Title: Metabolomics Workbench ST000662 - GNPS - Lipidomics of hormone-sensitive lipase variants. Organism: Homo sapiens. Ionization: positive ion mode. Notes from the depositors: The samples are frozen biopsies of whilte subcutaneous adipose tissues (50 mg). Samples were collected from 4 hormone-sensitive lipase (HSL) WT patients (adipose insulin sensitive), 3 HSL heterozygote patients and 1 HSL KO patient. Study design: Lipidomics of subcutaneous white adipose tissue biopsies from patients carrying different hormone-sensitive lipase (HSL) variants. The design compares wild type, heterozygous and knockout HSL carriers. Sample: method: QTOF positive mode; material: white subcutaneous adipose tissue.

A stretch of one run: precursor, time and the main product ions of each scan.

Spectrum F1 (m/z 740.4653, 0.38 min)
mz 89.0619 abund 132
mz 133.0865 abund 351
mz 177.1123 abund 175
mz 221.1374 abund 131
mz 292.8739 abund 83
mz 294.8779 abund 75
mz 353.2188 abund 78
mz 635.3864 abund 82
mz 642.3245 abund 86
mz 658.3530 abund 80
mz 680.3036 abund 106
mz 717.3671 abund 1356
mz 723.4359 abund 1853
mz 740.4642 abund 10000

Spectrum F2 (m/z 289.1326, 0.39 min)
mz 201.0552 abund 1907
mz 202.0640 abund 236
mz 206.9845 abund 168
mz 207.0395 abund 142
mz 261.1003 abund 2208
mz 289.1350 abund 10000

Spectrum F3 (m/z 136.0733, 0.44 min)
mz 50.0208 abund 90
mz 109.0111 abund 1293
mz 109.0252 abund 532
mz 136.0729 abund 10000

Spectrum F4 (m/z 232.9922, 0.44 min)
mz 55.0586 abund 115
mz 67.0577 abund 103
mz 91.0549 abund 90
mz 93.0726 abund 91
mz 107.0531 abund 195
mz 109.0996 abund 99
mz 119.0508 abund 69
mz 121.0293 abund 191
mz 121.1040 abund 52
mz 131.0817 abund 108
mz 134.0351 abund 73
mz 135.0791 abund 457
mz 144.0672 abund 265
mz 146.8806 abund 153
mz 147.0463 abund 115
mz 149.0583 abund 96
mz 150.0058 abund 154
mz 150.9752 abund 135
mz 151.0754 abund 290
mz 151.1196 abund 116
mz 152.1506 abund 155
mz 156.1066 abund 79
mz 159.0812 abund 258
mz 174.0223 abund 291
mz 174.1218 abund 125
mz 180.1472 abund 85
mz 187.0788 abund 129
mz 187.1165 abund 215
mz 191.0863 abund 348
mz 198.1557 abund 133
mz 205.1170 abund 271
mz 216.1397 abund 463
mz 216.1583 abund 347
mz 232.9924 abund 10000

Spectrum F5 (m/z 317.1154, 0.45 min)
mz 59.0637 abund 2002
mz 59.0746 abund 771
mz 98.9748 abund 1866
mz 102.0922 abund 1521
mz 115.0433 abund 718
mz 127.0728 abund 754
mz 136.9399 abund 8458
mz 154.9324 abund 1041
mz 171.1148 abund 875
mz 196.9529 abund 1056
mz 196.9691 abund 704
mz 196.9849 abund 704
mz 214.9571 abund 981
mz 218.9537 abund 742
mz 233.1115 abund 1021
mz 234.9192 abund 2179
mz 234.9879 abund 769
mz 235.0030 abund 769
mz 235.0262 abund 769
mz 235.0796 abund 1795
mz 253.1584 abund 1065
mz 254.9729 abund 2136
mz 256.9660 abund 10000
mz 256.9839 abund 1608
mz 257.1318 abund 2950
mz 264.2064 abund 3262
mz 274.9846 abund 832
mz 276.0576 abund 1667
mz 281.2445 abund 842
mz 282.1827 abund 1967
mz 285.1274 abund 847
mz 285.1638 abund 1695
mz 299.1603 abund 3346
mz 299.1786 abund 1591
mz 300.1974 abund 870
mz 302.1669 abund 2907

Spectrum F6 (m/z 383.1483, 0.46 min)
mz 59.0649 abund 1581
mz 123.0768 abund 500
mz 136.9410 abund 603
mz 139.0757 abund 304
mz 139.1140 abund 304
mz 169.0998 abund 251
mz 171.1180 abund 337
mz 189.1151 abund 355
mz 211.1429 abund 281
mz 215.0874 abund 378
mz 217.1020 abund 285
mz 219.0977 abund 286
mz 231.0860 abund 1323
mz 253.0879 abund 461
mz 257.0042 abund 413
mz 297.2096 abund 444
mz 301.0828 abund 671
mz 301.1158 abund 447
mz 311.1646 abund 341
mz 323.0616 abund 347
mz 323.1307 abund 579
mz 323.1586 abund 1117
mz 337.2950 abund 473
mz 339.0040 abund 712
mz 347.1810 abund 840
mz 347.2694 abund 841
mz 348.1584 abund 240
mz 348.2611 abund 241
mz 351.1582 abund 724
mz 351.2369 abund 242
mz 365.1637 abund 308
mz 365.1901 abund 369
mz 365.2743 abund 493
mz 366.2233 abund 370
mz 366.2975 abund 247
mz 383.1498 abund 10000

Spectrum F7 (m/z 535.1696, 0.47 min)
mz 59.0629 abund 153
mz 89.0534 abund 51
mz 89.0627 abund 293
mz 133.0876 abund 258
mz 177.0837 abund 72
mz 195.0362 abund 283
mz 207.1478 abund 189
mz 232.9865 abund 82
mz 244.2272 abund 507
mz 286.2816 abund 183
mz 297.7334 abund 186
mz 330.2633 abund 295
mz 341.1167 abund 100
mz 341.1372 abund 225
mz 341.1605 abund 175
mz 414.9605 abund 440
mz 452.9102 abund 57
mz 452.9326 abund 115
mz 453.1909 abund 230
mz 475.0903 abund 177
mz 475.1733 abund 59
mz 499.3181 abund 242
mz 518.2227 abund 246
mz 518.2709 abund 123
mz 518.3234 abund 584
mz 518.3448 abund 123
mz 526.3563 abund 124
mz 526.3871 abund 186
mz 526.8160 abund 124
mz 526.8723 abund 1169
mz 533.4783 abund 187
mz 535.1722 abund 10000

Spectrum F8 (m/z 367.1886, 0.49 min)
mz 59.0640 abund 741
mz 127.0871 abund 164
mz 130.1599 abund 266
mz 135.1036 abund 135
mz 137.0618 abund 171
mz 173.0814 abund 153
mz 183.1091 abund 158
mz 188.1116 abund 160
mz 195.1391 abund 163
mz 210.1142 abund 169
mz 212.1475 abund 170
mz 214.1771 abund 128
mz 216.2056 abund 129
mz 233.1567 abund 400
mz 251.0431 abund 139
mz 266.1470 abund 214
mz 281.0979 abund 147
mz 285.1548 abund 443
mz 287.2389 abund 198
mz 293.2094 abund 150
mz 303.2247 abund 203
mz 307.1549 abund 306
mz 307.1813 abund 153
mz 313.1898 abund 206
mz 315.2294 abund 551
mz 331.2698 abund 159
mz 332.1825 abund 372
mz 332.2218 abund 212
mz 332.2506 abund 159
mz 349.2308 abund 723
mz 349.2755 abund 218
mz 350.2081 abund 164
mz 350.2740 abund 273
mz 350.2912 abund 218
mz 358.7631 abund 544
mz 367.1900 abund 10000

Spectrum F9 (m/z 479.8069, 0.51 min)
mz 116.9694 abund 1110
mz 195.0365 abund 10000
mz 201.0550 abund 749
mz 242.2477 abund 403
mz 286.1447 abund 4038
mz 286.2378 abund 641
mz 420.2477 abund 715
mz 445.2473 abund 610
mz 462.2798 abund 428
mz 479.8090 abund 6768

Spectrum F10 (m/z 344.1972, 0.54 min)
mz 59.0639 abund 10000
mz 98.9850 abund 1088
mz 135.0443 abund 594
mz 143.0487 abund 418
mz 174.9922 abund 862
mz 201.0547 abund 3894
mz 250.9986 abund 901
mz 286.1445 abund 9907
mz 291.1961 abund 955
mz 309.2089 abund 530
mz 327.0077 abund 1798
mz 327.0785 abund 723
mz 327.2151 abund 553
mz 344.1980 abund 5234

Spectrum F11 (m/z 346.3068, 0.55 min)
mz 59.0636 abund 9106
mz 98.9855 abund 3140
mz 118.0671 abund 718
mz 119.0848 abund 696
mz 123.0800 abund 420
mz 137.0508 abund 399
mz 137.0947 abund 384
mz 174.9917 abund 1632
mz 176.9886 abund 1064
mz 200.1393 abund 581
mz 201.0524 abund 437
mz 233.1574 abund 443
mz 250.9969 abund 431
mz 252.9973 abund 1287
mz 254.2495 abund 1028
mz 264.1755 abund 987
mz 275.2018 abund 648
mz 286.1480 abund 436
mz 286.2444 abund 405
mz 287.1480 abund 833
mz 288.1490 abund 1064
mz 293.2104 abund 1490
mz 293.2434 abund 410
mz 311.2226 abund 1469
mz 311.2702 abund 400
mz 329.0060 abund 3879
mz 329.2321 abund 1226
mz 346.3112 abund 10000

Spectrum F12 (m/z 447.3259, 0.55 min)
mz 59.0651 abund 1444
mz 60.0912 abund 265
mz 89.0616 abund 533
mz 133.0658 abund 1428
mz 133.0870 abund 1012
mz 148.1025 abund 463
mz 195.0356 abund 1548
mz 198.2232 abund 681
mz 224.2423 abund 1005
mz 230.2129 abund 367
mz 242.2067 abund 533
mz 242.2468 abund 761
mz 244.2268 abund 823
mz 253.0818 abund 587
mz 260.2264 abund 307
mz 274.2397 abund 773
mz 275.7194 abund 316
mz 286.2759 abund 1586
mz 288.2570 abund 258
mz 297.1313 abund 426
mz 297.7313 abund 361
mz 304.2521 abund 530
mz 305.2494 abund 266
mz 318.2632 abund 1056
mz 330.3041 abund 415
mz 332.2754 abund 510
mz 346.2963 abund 733
mz 377.1871 abund 285
mz 389.2201 abund 300
mz 392.2131 abund 866
mz 412.2742 abund 463
mz 429.1820 abund 1136
mz 430.1917 abund 907
mz 438.8179 abund 6128
mz 439.3285 abund 399
mz 447.3271 abund 10000
